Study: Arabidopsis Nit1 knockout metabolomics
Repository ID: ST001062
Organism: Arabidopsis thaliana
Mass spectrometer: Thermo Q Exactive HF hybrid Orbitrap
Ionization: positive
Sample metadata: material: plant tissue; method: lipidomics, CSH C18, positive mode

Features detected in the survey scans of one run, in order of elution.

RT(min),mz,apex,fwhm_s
1.53,261.243,7.0e5,3
1.55,293.248,1.2e6,3
1.56,485.290,1.9e6,3
1.56,530.348,1.3e6,3
1.56,507.272,8.1e5,3
1.56,634.453,6.6e5,3
1.56,149.023,3.9e6,3
1.56,510.356,3.5e6,3
1.56,676.456,2.2e6,3
1.56,523.267,1.1e6,4
1.57,590.427,7.0e5,3
1.58,583.415,2.5e6,6
1.58,502.374,9.5e5,3
1.58,546.401,8.5e5,4
1.59,458.348,8.7e5,3
1.60,375.251,1.4e6,3
1.60,370.296,1.0e6,3
1.60,242.284,9.0e5,3
1.60,414.322,8.3e5,3
1.60,299.258,1.3e6,5
1.60,784.477,6.9e5,3
1.60,344.316,6.0e5,5
1.62,149.024,3.7e6,2
1.64,702.472,3.3e6,4
1.64,375.322,1.1e6,3
1.66,314.269,6.4e5,2
1.67,393.279,4.3e6,3
1.67,375.268,2.4e6,3
1.67,427.267,6.8e5,6
1.68,370.295,4.9e6,2
1.68,149.023,4.7e6,6
1.68,353.269,2.3e6,2
1.68,163.133,1.3e6,8
1.68,391.225,8.9e5,3
1.68,402.358,8.2e5,3
1.68,398.327,7.4e5,2
1.70,692.450,1.1e6,3
1.70,682.406,6.1e5,3
1.71,660.424,2.9e6,3
1.71,127.586,6.8e5,3
1.71,590.297,5.9e5,3
1.72,600.326,6.0e5,3
1.74,531.351,1.6e6,3
1.75,174.128,4.4e6,3
1.75,372.347,7.3e5,2
1.76,149.023,4.4e6,5
1.77,718.466,1.0e6,4
1.79,674.440,6.4e5,5
1.79,786.492,5.9e5,3
1.82,163.133,1.3e6,5
1.84,676.419,7.9e5,3
1.84,401.284,7.2e5,3
1.86,812.508,8.0e5,4
1.86,700.456,5.3e5,6
1.86,130.159,4.6e6,69
1.86,214.101,7.7e5,8
1.87,163.133,1.4e6,5
1.88,292.285,5.6e5,2
1.89,529.328,4.5e6,3
1.89,986.600,3.4e6,2
1.89,553.328,2.8e6,3
1.89,125.577,2.8e6,3
1.89,189.112,2.5e6,3
1.89,125.580,2.0e6,3
1.89,558.380,1.8e6,2
1.89,586.411,1.6e6,3
1.89,132.584,1.4e6,3
1.89,121.320,1.1e6,3
1.89,666.436,1.0e6,3
1.89,516.333,9.8e5,3
1.89,171.102,9.3e5,3
1.89,125.827,9.1e5,3
1.89,132.588,8.8e5,3
1.89,121.323,7.9e5,3
1.89,351.180,7.5e5,2
1.89,1007.529,7.4e5,2
1.89,467.279,7.4e5,3
1.89,149.097,6.6e5,3
1.89,435.289,6.5e5,4
1.89,336.311,6.5e5,2
1.89,544.364,6.4e5,3
1.89,275.259,6.4e5,3
1.89,565.231,5.9e5,3
1.89,125.830,5.8e5,3
1.89,670.340,5.6e5,3
1.90,133.101,1.4e6,4
1.92,149.023,4.4e6,8
1.92,280.264,5.5e5,3
1.93,141.001,3.5e6,11
1.93,214.102,9.8e5,7
1.95,770.461,8.3e5,3
1.96,574.411,1.9e6,3
1.96,579.366,1.7e6,2
1.96,602.443,1.4e6,2
1.96,393.279,6.0e5,5
1.96,479.352,5.8e5,3
1.97,529.328,1.5e6,4
1.97,524.250,6.7e5,5
1.97,820.474,5.7e5,2
1.98,189.112,1.1e6,4
1.98,149.096,7.5e5,4
1.98,133.101,6.9e5,3
1.98,141.001,3.0e6,23
1.98,986.600,2.1e6,3
1.98,163.133,1.5e6,5
1.99,337.201,3.8e6,4
1.99,1007.529,7.4e5,4
1.99,572.395,6.2e5,4
1.99,565.231,5.4e5,4
2.00,149.023,5.2e6,5
2.00,285.222,8.0e5,3
2.00,786.492,7.6e5,2
2.04,163.133,1.4e6,3
2.04,377.266,5.5e5,3
2.05,259.206,2.5e6,3
2.05,756.445,6.2e5,3
2.06,617.421,9.6e5,16
2.07,704.487,4.5e6,3
2.08,502.317,2.6e6,3
2.11,163.133,1.4e6,3
2.11,255.232,1.2e6,3
2.11,214.102,9.4e5,23
2.11,479.353,8.4e5,3
2.11,537.356,7.0e5,3
2.11,300.290,5.4e5,3
2.12,623.408,3.0e6,7
2.12,524.372,6.3e5,3
2.14,695.414,5.3e5,3
2.15,377.267,4.9e6,3
2.15,360.363,6.6e5,3
2.15,372.311,2.1e6,3
2.15,355.285,8.6e5,3
2.16,684.422,1.9e6,3
2.16,706.404,7.5e5,3
2.18,600.418,4.6e6,4
2.18,565.405,3.7e6,3
2.18,181.122,1.6e6,4
2.18,530.313,8.7e5,3
2.20,991.555,1.0e6,3
2.20,544.327,5.5e5,2
2.21,530.348,4.8e6,3
2.21,337.201,7.9e5,3
2.21,523.246,6.8e5,3
2.22,720.482,1.5e6,4
2.25,650.440,8.8e5,6
2.28,623.408,4.4e6,3
2.28,544.327,2.8e6,2
2.28,260.238,8.5e5,3
2.28,572.359,7.3e5,2
2.28,646.484,6.8e5,3
2.28,801.477,6.7e5,4
2.28,565.405,5.3e6,3
2.28,181.122,3.0e6,3
2.28,438.379,7.8e5,3
2.29,256.264,2.0e6,3
2.30,599.410,1.3e6,21
2.30,394.353,6.7e5,3
2.31,350.327,5.7e5,3
2.31,530.348,3.4e6,2
2.31,678.435,2.1e6,2
2.31,814.524,1.4e6,3
2.31,502.317,1.2e6,2
2.31,387.280,8.2e5,2
2.31,700.417,5.9e5,3
2.31,337.201,5.7e5,2
2.32,420.332,6.3e5,3
2.38,312.363,1.3e6,3
2.38,702.472,8.8e5,7
2.39,181.122,4.0e6,3
2.39,599.410,2.6e6,5
2.39,424.264,1.9e6,3
2.39,617.421,1.6e6,6
2.39,163.133,1.4e6,19
2.39,923.618,9.0e5,2
2.39,681.367,9.0e5,3
2.39,150.353,7.9e5,2
2.39,354.337,5.6e5,3
2.39,799.460,5.5e5,3
2.39,528.296,5.4e5,2
2.40,270.316,5.2e6,3
2.40,360.347,1.3e6,3
2.40,283.206,1.2e6,2
2.40,315.290,1.0e6,2
2.40,214.102,1.0e6,20
2.40,337.272,7.7e5,3
2.40,265.253,7.3e5,3
2.41,772.477,2.1e6,3
2.41,822.490,1.5e6,2
2.41,794.459,7.1e5,3
2.42,497.363,1.0e6,3
2.44,433.310,5.3e5,3
2.45,415.300,2.1e6,3
2.46,313.274,1.1e6,3
2.46,330.301,7.6e5,3
2.46,358.332,6.1e5,3
2.48,284.331,1.0e6,4
2.48,430.389,1.4e6,3
2.49,680.487,5.1e6,3
2.49,702.469,5.5e5,3
2.50,654.333,2.0e6,2
